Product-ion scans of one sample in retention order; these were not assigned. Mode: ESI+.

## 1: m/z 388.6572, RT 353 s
"109.1031","68"
"116.0381","34"
"164.9163","73"
"183.0450","20"
"185.1345","68"
"199.9527","83"
"203.8139","27"
"206.7955","95"
"206.9214","31"
"222.1026","46"
"259.2818","32"
"269.2399","100"
"269.2748","54"
"270.2518","85"
"271.2568","73"
"296.9392","75"
"304.1682","59"
"305.1126","73"
"309.9901","10"
"313.3776","8"
"341.1242","68"
"341.6829","86"
"386.3170","51"
"386.3444","58"

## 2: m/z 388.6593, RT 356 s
"80.9402","33"
"167.1104","31"
"193.9640","16"
"195.1155","12"
"217.0762","23"
"227.0724","27"
"235.0557","9"
"238.8930","29"
"259.0511","12"
"269.2476","100"
"270.2562","22"
"275.8038","31"
"284.9845","18"
"311.7473","5"
"322.1028","32"
"327.3115","23"
"330.7108","24"
"335.2303","23"
"346.3839","34"
"349.1790","18"
"353.1629","15"
"369.0589","36"
"371.2636","22"
"386.3873","25"

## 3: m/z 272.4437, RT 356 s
"92.9438","54"
"109.1010","46"
"135.0771","75"
"149.9656","76"
"158.9621","70"
"160.1255","87"
"224.2453","100"
"225.1728","60"
"228.2401","62"
"246.1392","70"
"270.3123","54"

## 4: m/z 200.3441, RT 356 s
"140.0421","61"
"158.0354","100"
"158.9566","81"
"178.9873","77"
"180.0829","84"
"182.9562","56"
"184.0962","74"

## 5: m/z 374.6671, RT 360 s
"169.1046","62"
"226.9440","43"
"277.1772","33"
"303.1460","46"
"310.9231","44"
"312.3313","52"
"324.1490","47"
"327.1971","43"
"334.9288","45"
"335.1619","43"
"345.9257","71"
"354.3423","29"
"356.6943","15"
"358.2101","23"
"359.4084","24"
"371.6594","21"
"372.3637","100"
"373.1566","32"

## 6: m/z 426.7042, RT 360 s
"127.8878","63"
"136.9264","66"
"137.1267","46"
"142.0768","53"
"153.0144","54"
"220.1712","54"
"227.1599","55"
"231.1320","46"
"236.1096","45"
"293.2037","64"
"307.2592","53"
"308.2592","42"
"308.2893","34"
"328.1622","84"
"331.1784","57"
"349.3085","59"
"351.1551","16"
"353.0328","42"
"357.1524","100"
"368.0209","86"
"368.9374","33"
"371.1839","58"
"386.2435","57"
"387.2098","50"
"411.2804","53"

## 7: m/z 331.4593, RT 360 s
"134.9942","33"
"140.9999","40"
"189.0858","46"
"216.0666","63"
"245.1109","58"
"253.2109","100"
"271.8778","40"
"272.0804","20"
"272.2904","28"
"289.1504","37"
"313.1722","57"
"314.1905","34"
"315.1857","48"
"329.3129","34"

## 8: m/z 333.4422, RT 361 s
"133.0986","36"
"145.1115","31"
"182.8463","40"
"243.0999","42"
"252.7728","28"
"253.2108","100"
"253.2949","10"
"254.2171","27"
"257.1437","14"
"267.2715","36"
"268.0591","25"
"273.1348","11"
"295.1804","32"
"295.7104","12"
"295.7378","12"
"309.1402","23"
"313.1758","38"
"313.2119","29"
"313.3202","14"
"315.1823","25"
"331.0952","28"
"331.2002","28"
"331.3305","21"
"331.3631","9"

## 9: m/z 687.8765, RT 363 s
"102.0643","24"
"133.9838","21"
"150.1757","20"
"183.2095","21"
"219.9177","27"
"266.1152","22"
"309.1090","27"
"355.1524","100"
"356.1592","57"
"396.2350","23"
"418.9620","27"
"455.1594","22"
"499.2896","24"
"525.2966","25"
"538.3120","31"
"564.3762","29"
"573.1625","21"
"574.4213","25"
"583.3434","27"
"594.3356","20"
"598.3437","20"
"619.1302","22"
"619.4323","24"
"623.9561","21"
"625.1146","21"
"643.9973","23"
"649.4106","22"
"683.8953","24"

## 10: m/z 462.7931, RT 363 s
"102.0884","69"
"134.1151","63"
"154.0993","88"
"235.1363","72"
"249.0608","53"
"249.1425","59"
"255.0047","49"
"283.1280","59"
"333.2058","53"
"337.1539","50"
"349.8930","69"
"354.1331","60"
"356.1577","57"
"356.3830","54"
"373.2725","63"
"392.2966","53"
"421.1099","54"
"424.0799","53"
"432.2595","72"
"444.2077","66"
"460.2754","76"
"460.3053","65"
"460.3521","56"
"460.7023","50"
"460.8688","63"
"461.1473","63"
"461.2506","51"
"461.2846","100"

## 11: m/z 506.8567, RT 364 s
"102.0925","100"
"133.0850","74"
"147.1221","61"
"154.0006","67"
"162.8971","98"
"197.1837","70"
"252.8743","69"
"266.8459","89"
"267.1223","91"
"269.3052","89"
"279.2384","72"
"357.1459","59"
"358.3613","59"
"391.2925","70"
"425.1500","78"
"442.1974","54"
"447.7916","67"
"449.8062","67"
"455.3632","81"
"460.3993","59"
"463.1353","67"
"464.1848","56"
"468.8169","74"
"476.8024","93"
"486.1265","74"
"503.0938","78"
"504.5361","98"
"504.7729","78"

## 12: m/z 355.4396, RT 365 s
"105.0688","47"
"121.8750","31"
"179.8624","47"
"180.8268","47"
"180.8964","48"
"245.0401","45"
"245.0650","62"
"246.9340","51"
"282.3157","31"
"283.1185","62"
"293.2090","55"
"296.1631","45"
"296.2968","43"
"308.9802","51"
"313.1768","51"
"313.2930","57"
"314.1175","71"
"314.1845","36"
"315.1797","45"
"321.2339","22"
"331.1928","100"
"331.3062","36"
"334.2822","18"
"339.2876","35"
"340.2814","51"
"351.9956","30"
"353.3181","70"
"353.4079","42"

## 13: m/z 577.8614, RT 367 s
"100.9400","82"
"128.0603","65"
"133.0828","75"
"166.0917","80"
"177.1121","68"
"218.7982","62"
"221.1321","85"
"225.9716","65"
"257.1283","90"
"265.1395","85"
"279.8240","75"
"301.1964","60"
"313.2680","68"
"330.9801","67"
"343.8834","58"
"357.9399","60"
"365.1294","60"
"367.1979","72"
"462.3654","65"
"464.2624","60"
"485.1010","67"
"496.3432","73"
"535.3026","65"
"561.1817","88"
"573.3448","62"
"574.8033","90"
"575.3091","78"
"575.3616","100"

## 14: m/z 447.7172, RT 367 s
"96.9528","4"
"105.0341","13"
"146.8183","10"
"176.9393","8"
"227.1454","17"
"240.0763","17"
"293.0555","4"
"304.9715","10"
"322.3042","11"
"334.1801","21"
"344.2930","16"
"365.9904","12"
"382.9749","11"
"385.1544","11"
"401.2169","13"
"405.7686","5"
"407.1002","9"
"407.2447","11"
"408.1364","10"
"409.1700","16"
"411.3258","17"
"428.0966","13"
"445.2361","7"
"445.3134","100"
"445.4033","15"
"445.7147","7"
"446.1768","7"

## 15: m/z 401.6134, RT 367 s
"133.1012","49"
"146.1201","39"
"171.0535","56"
"203.0912","45"
"214.0570","41"
"225.1261","43"
"239.1709","56"
"257.2049","45"
"278.9893","51"
"283.2120","66"
"283.2656","100"
"284.2643","38"
"293.7507","47"
"296.2891","74"
"297.2938","37"
"309.9809","45"
"311.2146","40"
"314.2124","56"
"323.0905","48"
"341.9934","45"
"355.6814","43"
"358.1583","34"
"359.3151","36"
"368.2700","46"
"373.0884","59"
"376.1772","36"
"399.2071","43"
"399.2508","41"

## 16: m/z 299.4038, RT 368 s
"80.0944","65"
"177.0664","94"
"184.8942","100"
"201.1848","60"
"220.2278","83"
"238.9925","85"
"257.2467","79"
"259.0588","77"
"266.9047","54"
"271.2711","67"
"288.1043","50"
"297.8910","63"

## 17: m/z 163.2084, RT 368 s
"105.0359","43"
"110.9755","24"
"123.0108","30"
"128.9839","100"
"144.0617","50"
"146.0744","48"
"161.1100","42"

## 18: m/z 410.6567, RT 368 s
"132.0978","100"
"135.0084","59"
"149.0711","78"
"194.9137","43"
"216.9366","55"
"265.1428","68"
"275.9572","37"
"295.2598","58"
"310.3173","54"
"325.9792","59"
"337.9951","49"
"340.2335","13"
"341.2470","51"
"351.0107","46"
"356.1469","36"
"357.8610","16"
"361.2032","67"
"368.0104","47"
"371.1624","54"
"388.2921","47"
"393.2670","34"
"395.3093","49"
"396.3345","30"

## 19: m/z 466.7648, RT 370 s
"128.9615","68"
"133.0991","79"
"134.9971","69"
"135.1127","56"
"146.9343","63"
"167.0703","56"
"169.0976","37"
"185.9728","87"
"222.9676","48"
"245.1462","65"
"270.9768","50"
"280.1974","100"
"280.2374","40"
"291.1791","60"
"303.9966","55"
"331.9986","74"
"333.1523","52"
"353.2550","79"
"373.8773","76"
"382.2714","50"
"383.1548","47"
"402.2545","16"
"424.2246","58"
"425.1758","48"
"427.1718","55"
"429.3579","48"
"450.1282","60"
"465.1725","68"

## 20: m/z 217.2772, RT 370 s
"99.0444","82"
"128.9638","84"
"128.9886","100"
"132.8651","87"
"196.9189","87"

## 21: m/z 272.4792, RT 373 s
"95.0872","44"
"157.0274","38"
"190.9181","38"
"205.1918","45"
"211.1967","32"
"233.1270","38"
"253.2100","13"
"255.2283","100"
"256.9593","15"

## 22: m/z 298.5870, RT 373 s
"95.0504","92"
"128.0750","10"
"171.0249","76"
"195.0692","55"
"200.1646","71"
"204.8755","90"
"209.1893","84"
"221.2268","59"
"229.1016","100"
"234.1792","84"
"237.8007","78"
"241.0576","31"
"245.2268","10"
"253.2258","61"
"257.2433","47"
"281.0467","59"

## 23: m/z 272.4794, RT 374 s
"105.9802","11"
"109.1015","61"
"146.9702","59"
"156.1063","71"
"158.9578","30"
"210.1254","100"
"211.2038","80"
"253.2163","55"
"254.2494","70"
"255.2340","84"
"257.0581","73"
"270.3119","54"

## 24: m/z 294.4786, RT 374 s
"121.1009","15"
"135.1170","3"
"158.9703","16"
"160.1314","100"
"160.1564","19"
"161.1339","12"
"171.0977","15"
"179.1457","15"
"180.1425","13"
"189.0425","5"
"193.9954","14"
"231.2081","16"
"254.2177","15"
"259.2029","14"
"262.1515","20"
"277.2144","9"
"286.7989","8"
"292.1469","13"

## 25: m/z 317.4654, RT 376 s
"109.1015","33"
"155.0691","24"
"190.1602","27"
"246.1061","22"
"251.2070","28"
"254.2843","5"
"275.1283","13"
"311.8437","16"
"312.0826","16"
"315.2270","100"
"315.8403","8"

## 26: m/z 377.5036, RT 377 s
"162.8083","21"
"193.2479","15"
"198.9953","15"
"211.1504","16"
"237.1476","16"
"240.2303","5"
"258.0989","21"
"275.1974","14"
"284.2574","13"
"286.1725","14"
"295.9608","10"
"297.2405","100"
"298.2469","38"
"299.0697","10"
"299.2520","15"
"300.1889","13"
"300.2509","7"
"329.2345","16"
"343.2195","14"
"348.9709","17"
"355.1862","16"
"359.2692","18"
"375.1893","22"
"375.2442","30"

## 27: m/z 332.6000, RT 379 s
"119.0864","71"
"124.9957","53"
"136.1155","69"
"159.0807","63"
"212.2329","57"
"214.9193","24"
"217.0800","51"
"239.2416","37"
"248.9166","51"
"254.2620","100"
"259.0170","62"
"270.1090","50"
"277.1447","72"
"290.1609","50"
"293.2018","66"
"312.3214","50"
"313.3242","43"

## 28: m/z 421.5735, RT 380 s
"148.1108","9"
"151.1111","13"
"173.1257","12"
"245.9283","8"
"251.7275","13"
"272.0779","15"
"291.1990","11"
"293.1714","9"
"298.0902","5"
"307.1155","11"
"315.1937","13"
"316.0985","7"
"317.1995","12"
"318.0965","9"
"321.1589","5"
"322.3079","11"
"338.3902","9"
"339.2032","5"
"341.2649","100"
"342.2661","21"
"353.0039","9"
"365.1339","14"
"366.1238","12"
"375.1472","11"
"381.1979","9"
"385.0569","7"
"412.7716","11"
"419.1767","15"

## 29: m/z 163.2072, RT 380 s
"105.0321","94"
"126.0411","37"
"130.9616","62"
"135.1101","92"
"143.0629","98"
"161.0793","100"
"161.1039","21"

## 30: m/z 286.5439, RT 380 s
"101.0940","63"
"104.0781","91"
"129.0992","56"
"135.0497","95"
"144.0999","49"
"197.0889","82"
"229.2492","100"
"236.9027","93"
"260.2032","72"

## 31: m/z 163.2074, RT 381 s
"105.0307","100"
"131.0721","42"
"146.1031","57"
"161.1094","30"

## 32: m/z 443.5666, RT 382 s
"129.0513","42"
"142.9381","100"
"147.1218","57"
"175.0492","51"
"176.0218","41"
"210.0874","60"
"238.8443","48"
"275.1803","43"
"282.9502","39"
"284.2903","50"
"301.2232","44"
"310.0046","46"
"317.1914","40"
"319.2178","56"
"339.2477","52"
"352.0504","48"
"363.3152","51"
"364.2522","46"
"366.1494","60"
"377.2297","43"
"378.3202","39"
"379.4470","42"
"381.0764","40"
"383.2348","49"
"407.7290","43"
"418.4240","51"
"441.3166","46"
"441.7701","60"

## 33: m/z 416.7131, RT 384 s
"134.9987","26"
"139.1069","23"
"151.8673","20"
"172.9577","21"
"195.1159","28"
"219.2039","24"
"234.7695","21"
"261.1693","20"
"280.3393","28"
"281.8970","22"
"286.9397","20"
"297.2782","100"
"298.2820","54"
"318.1843","32"
"319.2858","21"
"320.2601","29"
"329.2045","16"
"333.1326","17"
"335.8651","19"
"360.7069","22"
"363.1898","23"
"373.1681","17"
"374.1679","17"
"387.1941","23"
"413.1100","16"
"414.2819","16"
"414.3484","20"
"415.1099","20"

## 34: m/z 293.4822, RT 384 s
"105.0725","49"
"107.0867","33"
"131.0865","30"
"142.1201","49"
"143.0149","17"
"160.1327","100"
"183.0050","40"
"198.0083","24"
"218.1478","33"
"226.9559","33"
"246.9144","44"
"257.1914","33"
"273.2202","37"
"273.3221","13"
"277.2134","48"
"291.1778","47"

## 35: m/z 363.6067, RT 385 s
"103.0533","58"
"133.0883","61"
"177.1135","77"
"195.1193","100"
"243.0905","61"
"257.2441","44"
"275.1242","55"
"275.2595","35"
"352.1922","61"
"361.2361","18"

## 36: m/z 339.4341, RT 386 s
"135.0057","51"
"142.9379","100"
"145.8961","63"
"163.0695","51"
"219.7669","42"
"221.1197","44"
"223.1359","60"
"230.1229","43"
"301.1438","68"
"303.1044","63"
"303.2984","72"
"314.9808","53"
"318.1382","29"
"324.3316","44"

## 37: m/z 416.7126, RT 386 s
"99.0816","25"
"136.9241","22"
"136.9427","25"
"181.2090","28"
"182.9269","25"
"214.1409","36"
"243.0502","22"
"260.1351","20"
"285.9296","25"
"295.2657","22"
"297.2803","100"
"298.2803","38"
"303.2014","18"
"314.8185","18"
"333.1419","23"
"334.1428","21"
"335.4168","31"
"351.1585","65"
"352.9281","25"
"369.1561","37"
"375.3542","27"
"386.1731","23"
"386.6658","23"
"387.1237","28"
"387.1667","21"
"392.1777","33"
"396.3531","21"
"414.3564","31"

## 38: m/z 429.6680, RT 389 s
"95.0870","35"
"99.0420","31"
"119.0883","36"
"121.0611","45"
"122.0569","33"
"127.0724","49"
"166.9796","32"
"185.9963","34"
"201.8536","38"
"211.1123","37"
"230.1078","37"
"244.7901","35"
"293.3613","37"
"296.2888","35"
"304.1097","55"
"309.2789","100"
"310.2823","65"
"324.3316","32"
"347.0588","39"
"356.9347","36"
"371.1417","35"
"372.1312","36"
"375.1692","34"
"387.3546","41"
"413.1868","37"
"415.2471","40"
"427.2273","35"
"427.3986","34"

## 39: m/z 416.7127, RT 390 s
"136.9287","23"
"185.0804","28"
"197.0716","36"
"203.0906","29"
"207.8873","25"
"213.1841","29"
"256.0824","18"
"258.9332","25"
"273.3386","25"
"297.2771","100"
"298.2795","92"
"299.2789","19"
"302.1458","23"
"305.3356","21"
"331.1747","21"
"333.1326","28"
"334.1428","40"
"343.9821","29"
"355.2716","20"
"367.1512","32"
"368.8762","32"
"369.1514","32"
"372.8338","26"
"373.0028","23"
"408.1956","26"
"414.3446","21"

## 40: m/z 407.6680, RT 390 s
"145.1090","64"
"253.1428","27"
"268.1111","100"
"271.2802","66"
"274.8108","73"
"276.7534","43"
"299.0587","84"
"321.2007","80"
"323.2255","43"
"329.2839","46"
"337.0913","30"
"339.1508","98"
"339.9830","82"
"341.1542","64"
"342.2059","62"
"345.2008","55"
"353.2683","71"
"367.1047","86"
"368.1430","18"
"375.2193","98"
"377.1563","23"
"377.8985","21"
"393.2225","96"
"393.3606","48"
"394.3279","80"
"400.9847","43"
"405.2627","59"

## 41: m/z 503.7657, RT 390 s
"133.0870","61"
"155.1008","91"
"165.0009","56"
"169.9775","63"
"221.1375","72"
"227.1358","56"
"261.0953","59"
"272.1985","81"
"312.2926","87"
"320.1426","61"
"362.2275","74"
"371.1609","52"
"376.9554","85"
"376.9940","100"
"407.3235","94"
"408.3363","70"
"410.9213","59"
"423.2316","70"
"431.2460","67"
"442.1884","80"
"443.1216","52"
"443.1552","56"
"463.2629","59"
"483.3528","68"
"484.3595","74"
"485.3167","72"
"501.3032","81"
"501.3629","54"

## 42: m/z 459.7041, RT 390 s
"136.1105","100"
"168.0571","8"
"175.0702","47"
"184.1101","42"
"217.7865","24"
"219.1274","30"
"221.1375","42"
"243.1277","47"
"311.1230","14"
"333.1399","70"
"333.2125","26"
"344.2884","36"
"364.3927","45"
"370.3641","70"
"375.3773","53"
"376.2335","58"
"377.9023","55"
"396.8563","55"
"399.4087","55"
"400.3197","74"
"425.3297","65"
"428.8120","35"
"444.4250","53"
"456.9345","58"
"457.2963","53"

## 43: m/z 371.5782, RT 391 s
"187.0344","100"
"245.0737","83"
"246.8646","75"
"266.1929","58"
"278.2948","83"
"283.2582","87"
"288.0835","31"
"302.2187","81"
"311.2145","73"
"311.3093","40"
"325.1888","92"
"333.1402","56"
"335.2496","65"
"336.0150","96"
"345.1087","69"
"351.0287","60"
"353.2686","54"
"355.2270","67"
"355.2982","98"
"356.0749","56"
"357.2659","33"
"363.1409","12"
"366.1116","52"
"369.3008","65"

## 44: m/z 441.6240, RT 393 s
"134.9988","89"
"161.0082","89"
"208.1226","66"
"230.1139","60"
"255.2077","72"
"273.1249","83"
"283.2582","85"
"299.2515","100"
"306.9717","64"
"308.2872","92"
"312.9857","68"
"315.0833","77"
"315.1787","58"
"333.0947","68"
"340.3170","100"
"353.2572","68"
"381.2241","60"
"397.2489","77"
"403.2788","75"
"403.8103","77"
"424.3088","68"
"425.3093","66"
"430.7959","87"
"439.2733","64"

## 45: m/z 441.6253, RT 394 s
"97.0622","73"
"102.0922","62"
"156.0885","59"
"167.0695","75"
"177.1214","83"
"183.0641","84"
"201.1419","55"
"204.0954","55"
"213.1086","58"
"227.0968","81"
"265.0448","81"
"265.0674","56"
"283.2614","94"
"287.1520","58"
"322.0676","56"
"365.1373","66"
"375.1870","56"
"384.2012","67"
"393.9052","72"
"397.2169","56"
"398.1493","64"
"400.9050","66"
"421.3101","62"
"424.3168","56"
"436.2178","58"
"439.1395","84"
"439.2731","100"
"439.3313","70"

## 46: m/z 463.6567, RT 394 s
"176.1432","41"
"177.1135","57"
"202.9999","53"
"242.9447","81"
"273.1281","68"
"279.1879","55"
"337.1679","49"
"351.1997","51"
"360.8391","57"
"368.2002","57"
"373.1565","43"
"375.1999","59"
"376.9824","43"
"385.2821","59"
"385.3290","48"
"393.2105","43"
"400.7337","71"
"424.1774","100"
"435.3124","39"
"459.0205","41"
"461.2354","43"
"461.3593","60"

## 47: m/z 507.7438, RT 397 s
"100.9897","73"
"155.0662","50"
"157.0469","54"
"172.0667","53"
"185.0101","73"
"201.0968","69"
"221.1937","50"
"243.1123","100"
"259.1190","53"
"263.2343","53"
"275.1242","53"
"292.1053","53"
"298.9556","50"
"311.7620","64"
"347.1701","63"
"361.1115","57"
"371.2299","50"
"402.7037","59"
"421.2140","76"
"445.2559","57"
"447.7909","76"
"449.7759","56"
"463.2930","64"
"487.2975","47"
"493.2266","57"
"493.3480","50"
"504.4637","54"
"505.2997","47"

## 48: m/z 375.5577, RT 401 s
"108.0501","55"
"119.0925","22"
"126.1523","52"
"158.9572","32"
"164.0871","100"
"196.8117","74"
"207.2107","56"
"216.0576","48"
"227.2136","58"
"245.0795","65"
"263.8056","53"
"283.1139","83"
"305.0573","25"
"315.1924","49"
"323.7261","29"
"328.2267","64"
"332.9943","49"
"333.1541","61"
"334.2516","25"
"335.1287","58"
"338.2023","42"
"344.2068","81"
"348.3160","19"
"361.3568","43"
"373.2638","49"
"373.7944","21"

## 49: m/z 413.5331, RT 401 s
"121.0934","53"
"125.0220","92"
"132.9837","82"
"209.1885","69"
"219.1743","69"
"221.8064","88"
"259.9295","100"
"261.1305","88"
"262.7661","53"
"271.1637","71"
"272.1686","98"
"283.2612","61"
"309.1992","80"
"310.8732","61"
"333.2194","73"
"340.9408","59"
"345.0748","45"
"345.2411","45"
"354.2783","61"
"371.1657","84"
"375.2228","47"
"389.7189","75"
"395.3513","75"
"397.2880","55"
"410.0946","49"
"411.2762","63"
"411.3459","59"
"411.3767","67"

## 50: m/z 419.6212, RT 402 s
"95.0500","48"
"104.9195","26"
"132.0950","44"
"142.0623","51"
"180.2139","34"
"188.2276","35"
"213.0183","35"
"218.9269","40"
"219.1683","37"
"294.9544","47"
"312.2254","31"
"312.2922","39"
"314.8498","47"
"318.9828","54"
"320.3024","42"
"333.1639","35"
"339.1577","30"
"341.2015","40"
"351.1509","26"
"355.2149","44"
"380.0358","35"
"380.1832","49"
"390.8625","41"
"410.2677","43"
"416.3831","43"
"417.2604","39"
"417.3704","100"
"418.0451","39"

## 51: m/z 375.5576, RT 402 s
"107.0824","55"
"135.0055","77"
"177.0604","100"
"198.0808","26"
"250.2420","25"
"255.1851","9"
"264.2354","78"
"267.2613","46"
"273.1672","86"
"278.1813","57"
"284.9445","54"
"291.0417","58"
"303.1699","60"
"304.0816","69"
"305.1580","60"
"312.8620","82"
"315.0723","68"
"322.1316","71"
"326.2581","37"
"328.2266","91"
"331.2720","23"
"333.1612","66"
"350.9235","63"
"357.1937","69"
"373.3406","55"

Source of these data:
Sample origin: Homo sapiens
Mass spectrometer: maXis
Run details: clinical group: healthy; extract: ethanol-water (1:1); material: skin swab; method: electrospray ionization (positive), C18 reverse phase, maXis Impact
Dataset: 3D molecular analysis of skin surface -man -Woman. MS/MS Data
